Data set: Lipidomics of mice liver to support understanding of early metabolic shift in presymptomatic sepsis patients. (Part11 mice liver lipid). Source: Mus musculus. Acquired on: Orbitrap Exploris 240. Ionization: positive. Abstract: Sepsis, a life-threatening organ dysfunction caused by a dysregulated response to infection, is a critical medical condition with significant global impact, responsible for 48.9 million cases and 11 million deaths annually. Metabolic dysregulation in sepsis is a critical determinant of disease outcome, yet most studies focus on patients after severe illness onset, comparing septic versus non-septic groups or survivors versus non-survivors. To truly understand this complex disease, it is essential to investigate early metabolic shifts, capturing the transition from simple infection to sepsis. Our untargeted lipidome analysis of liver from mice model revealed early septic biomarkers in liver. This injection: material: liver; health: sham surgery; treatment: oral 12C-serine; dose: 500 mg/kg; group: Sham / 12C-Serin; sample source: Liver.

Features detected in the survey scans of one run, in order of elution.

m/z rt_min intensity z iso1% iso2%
1114.355 13.77 5.7e5 - - -
1042.225 13.77 4.8e5 - - -
482.405 13.77 4.4e5 - - -
694.634 13.77 4.4e5 - - -
705.497 13.77 4.3e5 - - -
710.518 13.77 3.7e5 - - -
1044.222 13.77 3.5e5 1 77 -
663.454 13.78 3.2e6 - - -
1132.273 13.78 2.1e6 - - -
1243.172 13.78 1.2e6 1 45 -
1446.159 13.78 1.2e6 - - -
1023.218 13.78 7.8e5 1 94 83
951.281 13.78 5.4e5 - - -
1155.182 13.78 4.8e5 - - -
706.497 13.78 3.3e5 - - -
1158.181 13.78 3.1e5 1 89 -
1461.213 13.79 2.7e5 1 113 -
728.498 13.79 2.6e5 - - -
1058.255 13.80 3.8e6 1 100 91
1114.318 13.80 7.6e5 1 103 -
1224.326 13.80 5.8e5 1 71 -
1086.283 13.80 5.3e5 1 88 65
1222.328 13.80 4.3e5 - - -
602.587 13.81 2.9e6 1 41 -
693.687 13.81 2.4e6 1 47 15
658.554 13.81 1.1e6 1 40 -
774.601 13.81 6.3e5 1 63 -
1346.239 13.81 5.3e5 - - -
679.672 13.81 3.5e5 - - -
594.582 13.82 2.1e6 1 42 -
616.564 13.82 1.5e6 1 50 -
868.681 13.82 7.1e5 1 63 -
667.671 13.82 6.5e5 - - -
1371.360 13.82 4.4e5 - - -
1142.220 13.83 1.7e6 1 104 110
1109.399 13.83 1.2e6 1 85 64
1108.398 13.83 1.0e6 - - -
576.572 13.83 6.9e5 1 60 -
1370.163 13.83 6.5e5 1 126 -
1198.140 13.83 6.0e5 1 87 78
1427.223 13.83 5.3e5 1 116 -
1197.138 13.83 4.5e5 - - -
1084.185 13.83 4.4e5 1 82 -
1101.302 13.83 3.9e5 - - -
1426.225 13.83 3.7e5 - - -
1114.189 13.83 3.4e5 - - -
304.300 13.83 3.3e5 - - -
752.562 13.83 2.8e5 - - -
892.541 13.83 2.7e5 - - -
1204.239 13.84 3.4e6 1 94 94
1278.223 13.84 2.9e6 1 118 -
810.682 13.84 2.4e6 1 56 20
832.663 13.84 2.2e6 1 60 15
1079.290 13.84 1.9e6 1 45 -
1218.256 13.84 1.9e6 1 98 109
1257.107 13.84 1.6e6 1 99 108
842.663 13.84 1.3e6 1 54 -
1244.134 13.84 9.2e5 1 78 -
1039.249 13.84 8.2e5 1 87 73
1262.191 13.84 7.1e5 1 123 -
1105.316 13.84 6.6e5 1 61 -
1202.227 13.84 6.5e5 1 112 -
950.200 13.84 5.5e5 - - -
951.197 13.84 5.4e5 - - -
1345.241 13.84 4.4e5 - - -
696.239 13.84 4.2e5 - - -
1115.190 13.84 3.9e5 - - -
800.616 13.84 3.7e5 - - -
1184.205 13.84 3.7e5 - - -
1100.301 13.84 3.3e5 - - -
1097.216 13.84 3.2e5 - - -
1192.238 13.84 2.6e5 - - -
1269.263 13.85 1.6e6 - - -
1160.362 13.85 1.2e6 1 54 29
1158.363 13.85 1.0e6 - - -
1325.318 13.85 6.3e5 1 73 -
1322.328 13.85 4.3e5 1 127 -
739.552 13.85 4.2e5 - - -
610.185 13.85 3.7e5 - - -
549.507 13.85 3.4e5 - - -
625.237 13.85 2.7e5 - - -
669.543 13.87 3.5e6 1 46 9
784.666 13.87 1.9e6 1 52 -
806.648 13.87 1.6e6 1 55 -
685.517 13.87 1.4e6 1 41 -
1271.256 13.87 6.1e5 1 67 -
692.619 13.87 4.7e5 - - -
1333.222 13.87 4.2e5 - - -
706.635 13.87 3.8e5 - - -
950.803 13.87 3.5e5 - - -
922.771 13.87 2.7e5 - - -
1444.381 13.88 2.0e6 1 129 -
1054.221 13.88 1.9e6 1 83 85
1069.241 13.88 9.2e5 1 101 62
1053.210 13.88 9.0e5 - - -
1068.241 13.88 8.1e5 - - -
1209.278 13.88 6.4e5 - - -
1052.208 13.88 5.7e5 - - -
789.684 13.88 3.3e5 - - -
361.366 13.88 2.6e5 - - -
